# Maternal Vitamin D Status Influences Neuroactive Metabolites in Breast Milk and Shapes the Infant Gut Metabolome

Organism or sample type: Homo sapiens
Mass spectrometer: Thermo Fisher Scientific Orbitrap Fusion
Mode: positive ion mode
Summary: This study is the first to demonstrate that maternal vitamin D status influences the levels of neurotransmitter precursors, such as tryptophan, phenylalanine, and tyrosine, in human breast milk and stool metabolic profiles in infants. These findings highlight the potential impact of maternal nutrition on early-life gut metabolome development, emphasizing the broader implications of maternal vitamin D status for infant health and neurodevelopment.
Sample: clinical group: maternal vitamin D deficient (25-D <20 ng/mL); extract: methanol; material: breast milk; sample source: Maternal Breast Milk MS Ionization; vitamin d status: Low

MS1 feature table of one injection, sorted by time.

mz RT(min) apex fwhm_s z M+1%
596.4880 27.66 1.2e4 4 - -
641.4780 27.67 2.0e4 6 - -
146.9803 27.71 8.9e4 15 - -
139.9879 27.72 1.0e5 6 - -
147.9311 27.72 7.5e4 77 - -
371.3281 27.72 4.0e4 6 - -
371.3330 27.74 1.7e4 7 - -
282.2791 27.75 9.9e4 12 1 24
146.9803 27.75 8.8e4 4 - -
371.3287 27.75 5.0e4 12 - -
548.4412 27.75 1.7e4 2 - -
371.2946 27.75 1.2e4 3 - -
147.0652 27.80 4.4e4 8 - -
235.6339 27.80 1.6e4 7 - -
139.9879 27.81 9.4e4 10 - -
434.3011 27.81 3.6e4 10 - -
637.3045 27.81 1.7e4 9 - -
147.0651 27.89 4.3e4 3 - -
625.5576 27.90 8.0e4 4 1 40
353.2663 27.90 4.3e4 7 1 19
359.2443 27.90 2.2e4 8 - -
451.4507 27.90 2.0e4 5 1 32
469.4613 27.90 1.9e4 13 1 43
529.4283 27.90 1.5e4 5 - -
642.5735 27.90 1.5e4 3 - -
331.2843 27.91 1.0e5 8 1 23
547.4388 27.91 6.8e4 5 1 38
357.3000 27.91 6.5e4 4 1 24
498.4154 27.91 6.2e4 5 1 27
644.5893 27.91 5.2e4 5 - -
639.5553 27.91 3.2e4 4 1 55
503.4307 27.91 3.2e4 9 1 34
531.4076 27.91 2.7e4 5 1 41
563.4665 27.91 2.7e4 5 1 44
473.3838 27.91 2.5e4 5 - -
577.3949 27.91 2.4e4 9 1 39
641.4778 27.91 2.3e4 4 1 44
605.4260 27.91 2.2e4 5 - -
641.5709 27.91 2.1e4 9 - -
517.3920 27.91 1.7e4 3 1 27
544.4100 27.91 1.6e4 5 - -
616.4672 27.91 1.6e4 4 - -
561.4180 27.91 1.3e4 6 - -
371.3207 27.98 3.3e4 2 - -
165.9417 27.99 1.5e4 61 - -
371.2967 28.01 1.6e4 24 - -
416.3734 28.03 4.7e4 5 - -
641.4779 28.03 2.2e4 7 - -
167.9413 28.03 1.3e4 54 - -
149.9308 28.04 7.3e4 278 - -
149.0233 28.04 1.6e4 50 - -
281.2475 28.04 1.4e4 31 - -
190.9573 28.07 8.3e4 275 - -
147.9311 28.07 7.6e4 12 - -
129.0546 28.09 4.7e4 22 - -
604.4855 28.10 8.1e4 4 1 22
547.4389 28.10 7.7e4 3 - -
337.1672 28.10 5.7e4 9 - -
617.4800 28.10 5.5e4 6 1 45
457.3887 28.10 5.4e4 6 1 26
498.4154 28.10 5.3e4 5 1 31
543.4075 28.10 4.5e4 7 1 38
615.4645 28.10 4.1e4 7 - -
545.4231 28.10 3.5e4 7 1 28
434.3010 28.10 3.2e4 12 1 13
453.3938 28.10 3.0e4 7 - -
577.3948 28.10 2.5e4 7 - -
425.2872 28.10 2.4e4 7 1 18
339.1627 28.10 2.3e4 7 - -
573.4542 28.10 2.2e4 5 - -
585.4485 28.10 2.1e4 7 - -
533.3869 28.10 2.1e4 6 1 42
517.3920 28.10 2.0e4 4 1 34
640.5581 28.10 2.0e4 3 - -
551.6316 28.10 1.9e4 9 - -
595.4054 28.10 1.8e4 4 - -
477.3962 28.10 1.8e4 5 1 26
501.3759 28.10 1.7e4 6 - -
471.3682 28.10 1.4e4 7 - -
529.4280 28.10 1.4e4 2 - -
625.5757 28.10 1.4e4 6 1 51
354.3187 28.10 1.4e4 5 - -
629.5164 28.10 1.4e4 6 - -
642.5737 28.10 1.3e4 5 - -
551.4307 28.10 1.2e4 5 - -
645.5921 28.10 1.2e4 5 - -
146.9803 28.13 1.0e5 6 - -
434.3012 28.14 2.1e4 3 - -
354.3366 28.14 1.5e4 10 - -
111.0203 28.16 1.2e5 13 - -
139.9879 28.21 8.7e4 14 - -
452.3945 28.21 1.4e4 5 - -
603.4920 28.21 8.7e4 7 - -
604.4855 28.21 5.5e4 11 1 28
617.4803 28.21 3.9e4 10 1 48
615.4646 28.21 3.5e4 7 - -
457.3887 28.21 3.4e4 8 - -
457.3498 28.21 3.2e4 5 - -
121.9662 28.21 2.9e4 186 - -
391.3418 28.21 2.8e4 5 1 30
503.4308 28.21 2.6e4 11 - -
339.2893 28.21 2.2e4 4 - -
577.3949 28.21 2.1e4 5 - -
434.3011 28.21 2.0e4 9 - -
601.4432 28.21 1.9e4 4 - -
408.3684 28.21 1.8e4 5 - -
469.4613 28.21 1.8e4 10 - -
573.4544 28.21 1.7e4 4 1 56
517.3920 28.21 1.5e4 7 - -
313.2737 28.21 1.4e4 5 - -
533.3870 28.21 1.4e4 10 1 44
435.3678 28.21 1.4e4 5 - -
477.3960 28.21 1.4e4 9 1 24
561.4180 28.21 1.3e4 4 1 35
547.4390 28.22 5.4e4 4 1 28
498.4155 28.22 3.6e4 10 1 31
603.4821 28.23 1.1e5 11 - -
413.3236 28.23 3.5e4 5 1 28
550.6281 28.23 3.2e4 5 1 51
545.4233 28.23 2.6e4 10 - -
641.5709 28.23 2.2e4 5 - -
605.4260 28.23 1.8e4 5 - -
595.4055 28.23 1.5e4 11 - -
640.5579 28.23 1.5e4 5 - -
146.9803 28.24 1.0e5 4 - -
217.1046 28.24 8.5e4 497 - -
393.2094 28.24 3.1e4 18 - -
563.4665 28.24 2.7e4 7 - -
453.3937 28.24 2.5e4 10 - -
522.5969 28.24 1.9e4 4 - -
585.4486 28.24 1.7e4 9 - -
391.2033 28.24 1.6e4 11 - -
369.2980 28.24 1.4e4 6 1 30
199.1805 28.24 1.3e4 37 - -
606.4280 28.24 1.2e4 4 - -
371.2996 28.26 1.9e4 4 - -
146.9803 28.32 8.8e4 5 - -
371.3000 28.32 2.0e4 5 - -
111.0204 28.33 9.5e4 2 - -
146.9803 28.35 9.1e4 3 - -
114.0914 28.38 3.4e4 23 - -
100.5100 28.38 2.2e4 23 - -
146.9803 28.44 9.4e4 6 - -
139.9879 28.44 7.4e4 14 - -
371.3006 28.44 2.2e4 7 - -
129.0546 28.45 3.0e4 21 - -
522.5969 28.45 1.9e4 3 - -
434.3013 28.45 1.5e4 6 - -
477.3960 28.45 1.2e4 7 - -
111.0203 28.50 9.7e4 8 - -
146.9803 28.52 1.0e5 2 - -
451.4507 28.52 1.5e4 3 - -
146.9803 28.57 1.0e5 6 - -
457.3499 28.57 2.2e4 5 - -
533.3867 28.57 1.5e4 3 - -
405.3214 28.57 1.2e4 2 - -
547.4389 28.60 4.0e4 4 1 36
640.5576 28.60 1.7e4 2 - -
596.4885 28.60 1.2e4 4 - -
111.0203 28.62 8.5e4 2 - -
130.1591 28.64 2.0e4 21 - -
207.1240 28.65 2.9e4 278 - -
163.1329 28.65 1.4e4 17 - -
325.1129 28.65 1.2e4 7 - -
371.3006 28.66 2.1e4 6 - -
641.5710 28.67 1.9e4 4 - -
413.3237 28.67 1.3e4 5 - -
174.0761 28.67 1.3e4 6 - -
146.9803 28.70 1.0e5 2 - -
434.3012 28.71 2.0e4 15 - -
146.9803 28.75 1.0e5 4 - -
605.4886 28.75 1.5e4 4 - -
111.0205 28.76 5.4e4 3 - -
111.0203 28.77 9.9e4 2 - -
146.9803 28.78 1.0e5 3 - -
371.3010 28.79 1.6e4 2 - -
473.3839 28.79 1.5e4 5 - -
439.3206 28.79 1.4e4 7 1 28
174.0761 28.79 1.2e4 4 - -
182.0093 28.80 2.4e4 36 - -
522.5970 28.84 2.1e4 14 - -
371.3009 28.84 1.4e4 6 - -
129.0546 28.85 2.2e4 5 - -
129.0546 28.88 2.1e4 2 - -
349.1833 28.91 4.8e4 59 - -
548.4417 28.91 1.3e4 6 - -
129.0546 28.94 2.0e4 5 - -
437.2356 28.95 2.0e4 24 - -
146.9803 28.95 9.9e4 5 - -
305.1571 28.95 6.7e4 47 - -
114.0914 28.95 3.7e4 33 - -
166.0975 28.95 1.8e4 236 - -
371.3008 28.95 1.3e4 3 1 19
102.1278 28.95 1.2e4 81 - -
132.1019 28.96 1.9e4 5 - -
160.0968 28.96 1.8e4 3 - -
191.1642 28.96 1.5e4 4 - -
174.0761 28.96 1.4e4 11 - -
118.0863 28.96 1.2e4 3 - -
343.1235 28.96 1.2e4 4 - -
121.9662 28.97 3.2e4 40 - -
163.1329 28.97 1.3e4 2 - -
111.0203 28.98 1.1e5 7 - -
129.0546 28.99 1.8e4 14 - -
411.4390 29.02 1.3e4 6 - -
550.6282 29.04 3.9e4 8 1 44
410.4356 29.04 3.4e4 19 - -
547.4389 29.04 1.8e4 3 - -
544.4102 29.04 1.7e4 6 - -
365.1055 29.04 1.6e4 11 - -
111.0204 29.05 1.1e5 3 - -
144.0655 29.08 2.5e4 4 - -
111.0203 29.09 1.1e5 4 - -
146.9803 29.09 1.0e5 5 - -
261.1309 29.09 9.3e4 46 - -
247.1666 29.09 7.2e4 274 - -
173.0784 29.09 3.4e4 73 - -
393.2095 29.09 3.1e4 47 1 20
138.0174 29.09 2.1e4 33 - -
481.2618 29.09 1.5e4 14 1 28
306.1604 29.09 1.3e4 7 - -
146.9803 29.14 9.2e4 6 - -
111.0203 29.17 1.1e5 3 - -
601.4434 29.20 1.9e4 20 - -
498.4154 29.20 1.7e4 2 - -
434.3010 29.20 1.7e4 9 - -
641.5714 29.20 1.6e4 4 - -
427.3613 29.20 1.4e4 6 - -
146.9803 29.21 1.1e5 2 - -
147.9311 29.21 5.7e4 56 - -
111.0203 29.22 9.4e4 5 - -
146.9803 29.28 8.3e4 4 - -
129.0546 29.28 1.5e4 11 - -
583.4002 29.28 1.4e4 4 - -
416.3735 29.29 4.7e4 9 1 20
434.3009 29.37 1.6e4 4 - -
111.0203 29.38 8.0e4 2 - -
139.9879 29.38 7.7e4 17 - -
615.4649 29.38 3.8e4 4 - -
641.4783 29.38 3.1e4 4 1 46
585.4487 29.38 2.8e4 4 1 43
639.5556 29.38 2.2e4 3 - -
617.3874 29.38 2.1e4 13 1 49
595.4059 29.38 1.8e4 3 - -
533.3867 29.38 1.6e4 2 - -
395.3039 29.38 1.4e4 4 - -
517.3922 29.38 1.4e4 3 - -
427.3613 29.38 1.4e4 2 - -
507.4019 29.38 1.2e4 4 - -
561.4182 29.38 1.2e4 3 - -
146.9803 29.41 9.0e4 6 - -
129.0546 29.41 1.3e4 5 - -
165.9417 29.41 1.3e4 29 - -
111.5220 29.45 1.4e4 5 - -
111.0203 29.50 7.9e4 5 - -
146.9803 29.51 1.0e5 3 - -
434.3012 29.51 1.8e4 3 - -
503.4310 29.51 1.5e4 4 - -
139.9879 29.52 7.7e4 10 - -
111.0203 29.53 8.1e4 3 - -
559.4330 29.57 5.1e4 4 1 36
641.4781 29.57 4.4e4 4 1 46
543.4078 29.57 3.9e4 4 - -
617.3874 29.57 2.6e4 4 1 38
583.3999 29.57 1.7e4 4 1 43
554.4776 29.57 1.6e4 4 - -
457.3889 29.57 1.2e4 4 - -
617.4805 29.57 4.3e4 4 1 48
547.4390 29.57 3.6e4 3 1 46
531.4075 29.57 1.9e4 4 - -
605.4261 29.57 1.7e4 4 - -
554.5139 29.57 1.6e4 3 1 41
641.5713 29.57 1.5e4 4 - -
441.2975 29.57 1.2e4 4 - -
146.9803 29.58 1.0e5 4 - -
615.4647 29.58 4.5e4 4 - -
409.2714 29.58 4.0e4 4 - -
388.3422 29.58 3.3e4 4 1 29
419.3155 29.58 2.7e4 16 1 28
339.3451 29.58 2.3e4 3 - -
434.3015 29.58 2.2e4 4 - -
132.1019 29.58 1.6e4 4 - -
451.4509 29.58 1.4e4 4 - -
174.0761 29.58 1.4e4 3 - -
469.4613 29.58 1.3e4 4 - -
435.2951 29.58 1.2e4 7 - -
111.0203 29.59 8.0e4 2 - -
416.3734 29.59 7.0e4 4 1 29
380.2094 29.59 3.6e4 4 1 24
129.0546 29.59 1.8e4 13 - -
395.3039 29.59 1.7e4 3 - -
544.4101 29.59 1.7e4 3 - -
473.3841 29.59 1.5e4 7 1 38
470.4201 29.59 1.2e4 3 - -
399.3469 29.59 1.2e4 12 - -
458.3839 29.59 1.2e4 4 - -
146.9803 29.60 8.6e4 4 - -
111.0203 29.61 1.2e5 4 - -
139.9879 29.63 6.7e4 3 - -
641.4781 29.63 5.4e4 6 - -
507.4020 29.63 2.6e4 2 - -
617.3873 29.63 2.6e4 6 - -
476.4025 29.63 1.9e4 12 - -
563.4667 29.63 1.4e4 3 - -
382.2048 29.63 1.3e4 6 - -
444.4047 29.63 1.2e4 6 - -
554.5141 29.68 1.4e4 6 - -
585.4486 29.69 3.0e4 6 - -
639.5554 29.69 2.1e4 6 - -
522.5970 29.69 1.7e4 7 - -
544.4102 29.69 1.6e4 6 - -
635.4484 29.69 1.4e4 7 - -
121.9662 29.69 3.2e4 26 - -
146.9803 29.70 1.0e5 2 - -
147.9311 29.70 7.0e4 56 - -
284.2948 29.70 1.9e4 7 - -
595.4058 29.70 1.8e4 6 - -
139.9879 29.72 1.0e5 6 - -
561.4180 29.72 1.6e4 7 1 48
146.9803 29.73 1.2e5 2 - -
112.0180 29.73 6.5e4 9 - -
100.5100 29.73 2.8e4 7 - -
616.4674 29.73 2.0e4 7 - -
160.0969 29.73 1.6e4 2 - -
139.9879 29.75 8.1e4 2 - -
146.9803 29.78 1.1e5 6 - -
209.0130 29.78 1.3e4 11 - -
111.0203 29.82 1.1e5 2 - -
129.0546 29.84 1.5e4 15 - -
603.4922 29.85 6.9e4 13 - -
643.5868 29.85 6.5e4 10 - -
434.3009 29.85 1.9e4 10 - -
573.4545 29.85 1.8e4 7 - -
554.5137 29.85 1.2e4 6 - -
112.0180 29.89 6.8e4 8 - -
111.5220 29.89 1.6e4 5 - -
115.9641 29.89 1.6e4 19 - -
114.0914 29.90 2.9e4 14 - -
112.0181 29.90 5.7e4 5 - -
585.4485 29.92 1.7e4 10 - -
339.3452 29.93 1.9e4 10 - -
551.6317 29.93 1.4e4 2 - -
146.9803 29.95 1.1e5 4 1 6
112.0180 29.96 7.0e4 2 - -
310.3104 29.98 7.5e4 10 - -
429.3724 29.98 1.2e4 2 - -
195.0877 30.01 1.7e4 30 - -
434.3009 30.01 1.5e4 7 - -
112.0180 30.02 8.9e4 3 - -
100.5100 30.02 3.5e4 7 - -
123.9644 30.02 1.9e4 80 - -
311.3138 30.02 1.5e4 10 - -
563.4665 30.04 1.8e4 4 - -
121.9662 30.05 3.7e4 35 - -
112.0180 30.06 7.4e4 4 - -
111.5220 30.06 2.0e4 4 - -
114.0914 30.08 2.3e4 2 - -
410.4356 30.08 2.1e4 4 - -
554.5138 30.08 1.8e4 4 - -
544.4101 30.08 1.5e4 4 - -
545.4235 30.08 1.5e4 6 - -
550.6283 30.09 3.8e4 4 - -
146.9803 30.11 1.1e5 2 - -
543.4078 30.11 3.5e4 4 - -
547.4391 30.11 2.4e4 2 - -
434.3008 30.11 1.9e4 3 - -
503.4308 30.11 1.7e4 4 - -
141.9833 30.12 6.7e4 38 1 5
617.4803 30.12 3.8e4 4 1 48
115.9641 30.12 1.9e4 14 - -
639.5555 30.15 2.2e4 10 - -
641.5709 30.15 1.7e4 2 - -
551.6314 30.15 1.4e4 2 - -
434.3012 30.15 1.4e4 4 - -
621.4327 30.15 1.2e4 2 - -
129.0546 30.18 1.2e4 5 - -
100.5100 30.24 3.0e4 9 - -
129.0546 30.27 1.3e4 6 - -
379.7398 30.28 1.3e4 21 - -
146.9803 30.29 1.2e5 8 - -
249.1479 30.29 2.8e4 7 - -
112.0181 30.31 5.9e4 4 - -
144.0655 30.31 2.5e4 6 - -
160.0969 30.31 1.4e4 6 - -
114.0914 30.32 2.7e4 33 - -
365.1055 30.32 1.6e4 5 - -
112.0180 30.33 9.1e4 4 - -
112.0180 30.37 6.7e4 4 - -
100.5100 30.41 3.1e4 3 - -
100.5100 30.43 3.0e4 3 - -
146.9803 30.47 1.0e5 3 - -
100.5100 30.47 2.8e4 4 - -
336.3261 30.47 1.7e4 4 1 27
147.9311 30.48 5.7e4 6 - -
195.1227 30.48 3.1e4 8 - -
132.1020 30.48 1.8e4 3 - -
507.4037 30.49 1.6e4 4 - -
141.9833 30.50 5.9e4 16 1 7
162.0761 30.53 7.3e4 28 - -
125.0903 30.53 2.0e4 42 - -
